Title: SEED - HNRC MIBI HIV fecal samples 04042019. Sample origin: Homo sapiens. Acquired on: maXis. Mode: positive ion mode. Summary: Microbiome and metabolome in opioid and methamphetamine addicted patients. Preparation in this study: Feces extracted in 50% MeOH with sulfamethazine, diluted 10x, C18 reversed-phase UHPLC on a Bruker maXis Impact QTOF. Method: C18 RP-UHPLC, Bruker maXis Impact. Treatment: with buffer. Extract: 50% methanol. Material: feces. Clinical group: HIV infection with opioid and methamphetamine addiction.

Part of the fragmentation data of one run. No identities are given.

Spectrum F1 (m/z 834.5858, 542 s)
Peak m/z     Abundance
=========================
254.2131     1
255.2203     1
299.2477     1
361.2471     1
769.5031     1
776.5591     1
814.6129     1
830.5523     1
831.5677     2
834.5862     100

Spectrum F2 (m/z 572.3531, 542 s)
Peak m/z     Abundance
=========================
81.0705      4
119.0898     3
125.0975     3
133.1052     3
135.1209     3
145.1054     5
157.1043     3
161.1349     3
163.1525     3
164.9233     30
166.9169     3
171.1194     3
173.1344     3
175.1505     3
539.4406     3
557.4579     4
569.4329     4
572.3543     100

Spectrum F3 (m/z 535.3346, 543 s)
Peak m/z     Abundance
=========================
137.0620     18
142.0252     12
142.9403     26
233.1942     14
264.2708     14
282.2846     65
283.2865     17
495.3112     100
496.3127     31
532.4619     12
535.3294     90

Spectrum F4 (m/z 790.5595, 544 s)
Peak m/z     Abundance
=========================
164.9215     1
254.2179     1
255.2190     1
787.5428     1
790.5591     100

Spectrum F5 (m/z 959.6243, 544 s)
Peak m/z     Abundance
=========================
277.2201     1
955.6784     1
956.6622     1
959.6240     100

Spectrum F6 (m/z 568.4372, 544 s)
Peak m/z     Abundance
=========================
119.0870     19
131.0872     8
133.1020     9
142.9412     12
143.0867     10
145.1029     18
157.1029     12
159.1193     15
164.9230     100
171.1186     9
173.1344     12
175.1500     11
185.1353     7
209.1344     13
211.1505     6
223.1502     7
476.3749     7
568.4403     7

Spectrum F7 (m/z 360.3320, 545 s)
Peak m/z     Abundance
=========================
81.0700      5
98.0637      6
109.1017     6
360.3318     100

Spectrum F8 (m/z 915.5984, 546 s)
Peak m/z     Abundance
=========================
915.5970     100

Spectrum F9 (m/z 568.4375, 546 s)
Peak m/z     Abundance
=========================
119.0855     8
131.0889     6
133.1043     13
142.9388     10
145.1038     12
159.1188     8
161.1352     6
164.9233     100
171.1181     11
173.1368     6
175.1489     7
183.1190     7
185.1344     9
187.1518     7
197.1353     9
209.1358     9
476.3716     10
568.4360     7

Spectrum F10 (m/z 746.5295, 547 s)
Peak m/z     Abundance
=========================
142.9396     1
164.9229     2
222.8853     1
307.2204     1
493.3241     1
746.5314     100

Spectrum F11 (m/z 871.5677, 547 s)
Peak m/z     Abundance
=========================
142.9402     1
871.5696     100

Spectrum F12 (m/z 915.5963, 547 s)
Peak m/z     Abundance
=========================
142.9395     1
164.9230     1
226.2566     1
259.1713     1
268.2731     1
278.2232     1
915.5968     100

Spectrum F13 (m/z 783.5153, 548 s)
Peak m/z     Abundance
=========================
142.9388     2
163.1556     2
164.9238     3
188.1040     2
215.1825     2
277.2182     2
280.2671     2
298.2789     2
312.2961     2
339.2736     3
464.2886     12
465.2958     4
506.5065     1
524.5129     36
525.5174     12
526.5161     2
781.5564     2
783.5162     100

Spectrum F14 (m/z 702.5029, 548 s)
Peak m/z     Abundance
=========================
142.9420     1
164.9218     1
254.2138     1
412.2902     1
449.2981     1
560.5093     1
658.4866     1
702.5037     100

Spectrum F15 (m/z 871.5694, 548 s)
Peak m/z     Abundance
=========================
142.9407     1
268.2791     1
277.2206     1
868.6141     1
871.5693     100

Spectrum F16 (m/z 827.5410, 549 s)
Peak m/z     Abundance
=========================
826.5353     1
827.5425     100

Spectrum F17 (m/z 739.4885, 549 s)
Peak m/z     Abundance
=========================
142.9402     1
164.9233     5
254.2147     1
255.2167     1
309.3127     1
311.2654     1
313.2094     1
538.5305     1
599.4332     1
736.5467     12
737.5460     7
739.4877     100

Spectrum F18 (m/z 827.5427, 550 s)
Peak m/z     Abundance
=========================
268.2794     1
827.5425     100

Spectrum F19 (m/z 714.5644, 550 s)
Peak m/z     Abundance
=========================
233.2315     3
245.2293     4
250.2596     11
262.2573     100
263.2601     24
264.2693     3
272.2625     5
280.2695     12
339.2744     7
414.3060     21
415.3127     9
504.4873     5
516.4853     23
517.4915     8
518.5040     7
534.4971     15
535.4992     6
696.5510     7

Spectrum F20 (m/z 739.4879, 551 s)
Peak m/z     Abundance
=========================
164.9227     19
445.3339     4
736.4102     3
736.5458     100
737.5511     55
739.4861     62

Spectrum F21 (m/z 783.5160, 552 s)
Peak m/z     Abundance
=========================
339.2706     1
464.2913     4
465.2928     1
524.5128     6
525.5162     2
526.5181     1
783.5157     100

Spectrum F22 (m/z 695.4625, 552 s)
Peak m/z     Abundance
=========================
142.9382     2
159.1160     1
164.9225     3
222.8812     1
254.2156     1
262.2562     2
264.2707     1
264.8498     2
321.2509     1
323.2639     1
357.2898     1
445.3358     1
551.5367     1
665.4595     1
692.4944     1
693.4771     1
693.5198     2
695.4622     100

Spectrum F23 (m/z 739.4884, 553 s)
Peak m/z     Abundance
=========================
164.9245     1
401.3096     1
736.5461     7
737.5517     4
739.4889     100

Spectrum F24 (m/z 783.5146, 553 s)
Peak m/z     Abundance
=========================
126.0217     1
177.1139     1
215.1820     2
266.2924     1
279.2274     1
308.3104     2
312.2893     1
339.2714     1
401.3068     4
402.3126     2
464.2911     9
465.2961     4
466.2922     2
524.5134     21
525.5165     9
526.5248     1
780.5643     1
783.5157     100

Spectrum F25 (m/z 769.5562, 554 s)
Peak m/z     Abundance
=========================
117.0936     1
607.5054     1
766.5682     2
767.5201     4
769.5561     100

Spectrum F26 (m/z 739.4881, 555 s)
Peak m/z     Abundance
=========================
164.9233     1
267.3085     1
375.2166     1
401.3065     1
736.5438     6
737.5425     3
739.4872     100

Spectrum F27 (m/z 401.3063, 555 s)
Peak m/z     Abundance
=========================
401.2442     3
401.3059     100

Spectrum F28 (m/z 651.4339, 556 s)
Peak m/z     Abundance
=========================
95.0870      6
162.9098     8
164.9225     8
173.1358     5
181.1262     5
201.1625     10
225.1706     5
264.8469     7
357.2802     6
369.3560     6
427.3206     5
648.4879     9
648.5795     14
649.4026     7
649.5192     12
649.5860     12
651.4352     100

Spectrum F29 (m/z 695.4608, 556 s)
Peak m/z     Abundance
=========================
158.0866     1
199.1540     1
201.1685     1
213.1731     1
215.1827     2
229.1580     1
277.2186     1
321.2450     3
322.2525     1
339.2718     2
414.3081     7
415.3082     2
551.5285     1
583.3372     1
692.4655     1
693.5065     1
693.5573     1
695.4611     100

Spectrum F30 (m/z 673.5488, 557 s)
Peak m/z     Abundance
=========================
161.1341     6
163.1499     7
195.1400     5
201.1663     8
215.1816     7
221.1561     6
245.2317     6
247.1745     6
263.2418     8
311.2759     7
339.2753     12
340.2757     6
355.2686     14
357.2849     100
358.2889     22
670.4327     20
671.4379     7
671.4980     6

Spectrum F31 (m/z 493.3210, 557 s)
Peak m/z     Abundance
=========================
187.0403     4
292.2813     5
365.2982     7
427.3217     24
428.3271     7
460.4687     25
461.4771     6
491.3052     4
493.3206     100

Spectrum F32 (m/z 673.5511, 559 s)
Peak m/z     Abundance
=========================
125.0985     4
145.1021     7
149.1343     5
215.1837     6
227.1464     5
245.1591     12
309.2628     41
310.2666     12
319.2461     5
337.2571     30
338.2610     9
355.2681     100
356.2714     26
357.2857     18
358.2861     9
373.2798     10
670.4283     14
671.4968     5

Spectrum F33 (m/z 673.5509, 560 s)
Peak m/z     Abundance
=========================
145.1026     6
149.1346     7
163.1505     4
215.1829     5
227.1455     6
245.1568     14
265.2566     5
309.2623     44
310.2655     10
319.2478     5
337.2582     33
338.2613     9
355.2686     100
356.2720     25
357.2827     16
358.2881     4
373.2798     8
670.4361     6

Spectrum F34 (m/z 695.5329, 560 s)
Peak m/z     Abundance
=========================
142.9418     1
162.9105     1
164.9241     1
262.2541     1
321.2363     1
323.2617     1
337.2463     1
395.2619     2
397.2757     1
413.2834     1
414.3072     1
692.5022     1
693.5204     2
695.5333     100

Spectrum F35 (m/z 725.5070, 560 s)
Peak m/z     Abundance
=========================
142.9402     4
144.9378     1
299.2636     2
513.3074     2
514.3085     1
623.4010     1
722.4771     1
723.5034     3
725.5078     100

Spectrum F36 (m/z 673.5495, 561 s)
Peak m/z     Abundance
=========================
135.1186     7
145.1026     8
147.1187     6
149.1339     8
215.1830     8
227.1463     9
245.1570     16
265.2559     5
309.2622     49
310.2638     11
337.2571     30
338.2599     7
355.2691     100
356.2718     30
357.2840     33
358.2880     6
373.2793     7
670.4306     14

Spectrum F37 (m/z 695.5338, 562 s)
Peak m/z     Abundance
=========================
109.1026     2
142.9396     6
162.9105     4
262.2547     4
264.8493     4
319.2288     4
323.2635     2
339.2753     3
414.3055     3
678.5879     4
692.4686     4
693.4640     3
693.5184     18
695.5314     100

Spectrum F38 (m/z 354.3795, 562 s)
Peak m/z     Abundance
=========================
81.0719      4
284.3001     42
285.3002     7
354.3784     100

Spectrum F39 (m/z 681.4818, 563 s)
Peak m/z     Abundance
=========================
142.9409     7
264.8511     1
312.2961     4
313.2973     1
326.3099     2
487.3485     1
513.2981     1
520.5175     2
538.5279     37
539.5315     12
540.5345     3
623.4092     2
624.4196     1
678.5903     1
681.4819     100

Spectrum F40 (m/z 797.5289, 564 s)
Peak m/z     Abundance
=========================
85.0297      1
142.9399     1
164.9214     1
227.2036     1
243.0881     1
282.3004     1
335.2637     2
336.2675     1
449.2928     1
497.3117     1
519.3017     21
520.3032     5
521.3085     1
536.5104     3
537.5117     1
623.4119     1
738.5634     1
797.5300     100

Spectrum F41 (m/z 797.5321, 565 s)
Peak m/z     Abundance
=========================
142.9398     3
164.9218     3
222.8856     2
227.2042     40
228.2075     5
233.1907     2
240.2729     3
277.2208     6
282.2885     2
336.2737     2
361.2883     3
518.4988     3
519.2981     24
520.3077     6
536.5143     12
537.5164     5
795.5711     3
797.5328     100

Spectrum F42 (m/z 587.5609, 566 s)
Peak m/z     Abundance
=========================
164.9225     1
459.3528     2
558.0269     1
584.3829     1
585.3950     1
587.5582     100

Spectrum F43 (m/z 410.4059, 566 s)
Peak m/z     Abundance
=========================
210.2245     14
211.2293     2
228.2354     100
229.2391     16

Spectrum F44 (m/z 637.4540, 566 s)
Peak m/z     Abundance
=========================
142.9411     1
164.9227     3
267.1405     1
322.1917     2
324.2092     4
380.3464     1
494.5010     1
525.3215     1
599.4073     1
601.4292     6
602.4388     3
603.4441     4
604.4535     1
634.1670     2
635.1573     2
635.4149     1
635.4647     3
637.4529     100

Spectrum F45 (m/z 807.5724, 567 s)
Peak m/z     Abundance
=========================
222.8842     1
227.2029     1
229.2118     1
283.0238     1
334.2776     1
487.2717     1
546.4905     2
738.5638     1
804.5219     1
804.6207     1
805.5356     1
807.5729     100

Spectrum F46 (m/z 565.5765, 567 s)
Peak m/z     Abundance
=========================
142.9404     9
266.2892     2
281.3004     20
282.2841     100
283.2865     17
284.2925     3
299.3118     25
300.3132     5
309.3311     19
310.3158     95
311.3202     17
312.3189     2
327.3421     26
328.3441     6
425.4035     3
550.5330     2
565.5746     6

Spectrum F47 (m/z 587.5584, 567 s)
Peak m/z     Abundance
=========================
93.0703      1
95.0874      1
135.1171     1
142.9436     1
261.2257     1
265.2737     1
313.2745     2
335.2649     2
396.2921     1
432.3907     1
459.3472     2
545.3637     3
558.0350     2
573.4897     1
587.5580     100

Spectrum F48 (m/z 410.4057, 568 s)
Peak m/z     Abundance
=========================
210.2248     15
211.2278     2
228.2354     100
229.2389     15

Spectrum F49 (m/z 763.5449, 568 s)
Peak m/z     Abundance
=========================
227.2043     2
228.2063     1
763.5459     100

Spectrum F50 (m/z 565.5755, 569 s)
Peak m/z     Abundance
=========================
142.9397     2
164.9205     2
264.2728     9
270.2875     3
281.2992     19
282.2838     100
283.2879     22
284.2975     3
299.3123     25
300.3133     6
309.3306     17
310.3160     85
311.3186     25
312.3270     2
327.3417     23
328.3439     5
565.5759     11

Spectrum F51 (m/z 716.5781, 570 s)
Peak m/z     Abundance
=========================
227.2032     62
228.2058     8
252.2722     18
264.2726     100
265.2758     21
282.2834     11
340.2789     6
414.3080     11
415.3086     22
518.5015     29
519.5024     12
520.5145     9
536.5131     20
537.5120     9
698.5681     7
713.4528     46
714.4599     27
714.5565     7

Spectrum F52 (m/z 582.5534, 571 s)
Peak m/z     Abundance
=========================
252.2722     16
253.2754     4
264.2724     100
265.2756     22
282.2828     17
283.2873     5
415.3243     5
516.5218     3
528.5235     2
546.5300     4
564.5463     5
565.5490     3

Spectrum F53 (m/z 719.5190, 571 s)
Peak m/z     Abundance
=========================
227.2022     1
252.2715     2
264.2736     8
265.2745     2
282.2814     1
506.4968     1
518.5018     2
519.5031     1
536.5121     1
537.5184     1
698.5670     1
719.5180     100

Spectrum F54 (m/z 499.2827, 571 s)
Peak m/z     Abundance
=========================
415.3241     5
441.3322     12
497.3824     5
499.2813     100

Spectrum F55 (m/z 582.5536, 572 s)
Peak m/z     Abundance
=========================
95.0854      3
142.9419     5
164.9234     4
252.2709     16
253.2764     3
264.2724     100
265.2758     28
266.2806     4
282.2836     19
283.2860     5
413.3069     3
415.3269     4
546.5280     3
547.5361     3
564.5396     5
579.4157     4
580.4048     3
580.4496     3

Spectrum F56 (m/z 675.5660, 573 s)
Peak m/z     Abundance
=========================
135.1184     5
149.1342     6
161.1344     5
163.1502     4
215.1820     5
247.1736     6
247.2456     5
261.1887     6
265.2560     9
275.2047     4
283.2669     8
311.2774     5
321.2616     4
339.2732     12
340.2777     4
357.2843     100
358.2874     26
538.5275     4

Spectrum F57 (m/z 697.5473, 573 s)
Peak m/z     Abundance
=========================
109.1014     1
227.1995     1
323.2606     12
324.2643     3
397.2762     2
398.2853     1
414.3061     2
415.3069     1
520.5184     1
678.5767     1
695.5450     1
697.5482     100

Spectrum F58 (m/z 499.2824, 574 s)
Peak m/z     Abundance
=========================
228.2330     10
415.3226     13
443.2810     30
444.2802     11
479.4768     8
499.2784     100

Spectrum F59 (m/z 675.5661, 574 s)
Peak m/z     Abundance
=========================
135.1180     6
149.1343     6
161.1345     5
163.1498     5
175.1506     5
215.1823     6
221.1566     5
247.1725     8
247.2462     5
261.1895     6
265.2567     9
275.2049     6
283.2666     8
311.2772     6
321.2625     6
339.2736     13
357.2841     100
358.2874     27

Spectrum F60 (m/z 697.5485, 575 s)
Peak m/z     Abundance
=========================
149.1344     1
158.0813     1
175.1498     1
201.1664     1
215.1814     1
321.2606     1
323.2607     13
324.2624     2
339.2722     3
340.2796     1
357.2779     1
397.2751     2
398.2805     1
414.3049     6
415.3104     2
520.5131     1
695.5361     1
697.5482     100
